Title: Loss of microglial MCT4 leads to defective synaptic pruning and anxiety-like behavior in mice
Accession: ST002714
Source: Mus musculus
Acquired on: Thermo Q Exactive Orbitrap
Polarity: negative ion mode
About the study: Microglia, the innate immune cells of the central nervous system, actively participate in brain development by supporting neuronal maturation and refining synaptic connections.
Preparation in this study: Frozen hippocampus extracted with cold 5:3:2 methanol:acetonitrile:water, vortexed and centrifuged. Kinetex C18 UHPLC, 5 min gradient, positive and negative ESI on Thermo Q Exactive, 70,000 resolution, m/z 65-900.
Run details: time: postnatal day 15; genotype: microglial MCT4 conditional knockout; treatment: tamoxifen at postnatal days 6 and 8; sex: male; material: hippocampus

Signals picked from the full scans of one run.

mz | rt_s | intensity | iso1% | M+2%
144.029 | 289 | 3.4e3 | - | -
113.034 | 290 | 6.0e4 | - | -
168.041 | 290 | 3.3e3 | - | -
167.045 | 291 | 3.6e3 | - | -
354.852 | 291 | 3.2e3 | - | -
95.979 | 292 | 9.2e4 | - | -
171.066 | 292 | 3.4e3 | - | -
161.888 | 292 | 3.2e3 | - | -
97.974 | 292 | 3.2e3 | - | -
125.071 | 292 | 3.1e3 | - | -
100.998 | 295 | 4.8e4 | - | -
121.003 | 295 | 3.6e3 | - | -
144.040 | 295 | 3.1e3 | - | -
149.034 | 296 | 3.7e3 | - | -
76.968 | 298 | 7.7e4 | - | -
91.029 | 298 | 7.4e4 | - | -
82.028 | 298 | 7.1e4 | - | -
